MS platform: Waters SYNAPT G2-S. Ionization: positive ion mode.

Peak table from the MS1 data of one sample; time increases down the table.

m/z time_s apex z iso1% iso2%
639.286 357 1.5e3 - - -
549.318 357 1.3e3 1 39 -
608.203 357 1.2e3 - - -
302.196 357 1.1e3 - - -
592.230 357 1.1e3 - - -
356.072 357 1.0e3 - - -
486.502 357 9.3e2 - - -
611.259 357 8.9e2 - - -
608.235 362 1.6e3 - - -
570.249 362 1.3e3 - - -
725.224 362 1.2e3 1 56 -
203.179 362 8.2e2 - - -
781.142 362 6.9e2 - - -
305.185 362 6.2e2 - - -
280.191 362 5.8e2 - - -
629.313 362 3.9e2 - - -
125.108 362 3.9e2 - - -
359.257 366 1.5e3 - - -
251.136 366 1.4e3 - - -
409.182 366 9.2e2 - - -
585.282 366 8.9e2 - - -
233.078 366 8.9e2 - - -
706.130 366 8.4e2 - - -
177.164 366 8.1e2 - - -
287.236 366 7.4e2 - - -
372.260 366 7.3e2 - - -
244.155 366 5.2e2 - - -
317.063 366 5.2e2 - - -
139.123 366 4.2e2 - - -
331.206 366 4.1e2 - - -
779.147 371 1.2e3 - - -
337.273 371 1.0e3 - - -
268.263 371 9.0e2 - - -
781.151 371 8.7e2 - - -
211.146 371 6.6e2 - - -
155.011 371 6.0e2 - - -
551.629 371 5.5e2 - - -
497.235 371 4.9e2 - - -
192.139 371 4.2e2 - - -
512.412 371 2.9e2 - - -
501.317 374 1.1e3 - - -
137.318 374 1.1e3 - - -
762.224 374 1.0e3 - - -
219.036 374 9.3e2 - - -
135.066 374 8.4e2 - - -
321.130 374 8.2e2 - - -
843.196 374 6.4e2 - - -
346.309 374 5.6e2 - - -
153.041 379 1.6e3 - - -
339.288 379 1.3e3 - - -
150.077 379 1.3e3 - - -
596.351 379 1.1e3 - - -
836.243 379 1.0e3 1 71 -
304.133 379 9.3e2 - - -
224.128 379 9.1e2 - - -
225.160 379 8.8e2 - - -
666.393 379 8.4e2 - - -
178.144 379 8.3e2 - - -
277.104 379 7.6e2 - - -
200.085 379 7.0e2 - - -
563.295 379 6.8e2 - - -
610.371 379 6.7e2 - - -
137.131 379 5.5e2 - - -
206.119 379 5.2e2 - - -
222.170 379 5.0e2 - - -
219.187 379 4.9e2 - - -
324.325 379 4.6e2 - - -
651.035 379 3.8e2 - - -
283.122 382 1.5e3 - - -
537.280 382 1.3e3 - - -
652.382 382 1.1e3 - - -
635.060 382 9.0e2 - - -
182.190 382 8.6e2 - - -
215.140 382 8.2e2 - - -
137.302 382 6.2e2 - - -
578.337 382 5.6e2 - - -
172.097 382 5.3e2 - - -
453.206 382 5.1e2 - - -
177.000 382 5.0e2 - - -
124.087 382 4.9e2 - - -
556.439 382 3.7e2 - - -
398.172 386 9.8e2 - - -
313.051 386 9.5e2 - - -
369.241 386 9.0e2 - - -
782.566 386 8.9e2 - - -
346.997 386 7.3e2 - - -
619.085 386 6.8e2 - - -
524.369 386 6.4e2 - - -
522.352 386 5.3e2 - - -
184.073 386 5.1e2 - - -
241.236 386 4.7e2 - - -
357.066 386 4.7e2 - - -
111.093 386 4.6e2 - - -
760.571 386 3.9e2 - - -
241.997 391 1.6e3 - - -
423.198 391 1.5e3 - - -
131.050 391 1.4e3 - - -
341.181 391 1.1e3 - - -
423.161 391 9.0e2 - - -
307.120 391 8.1e2 - - -
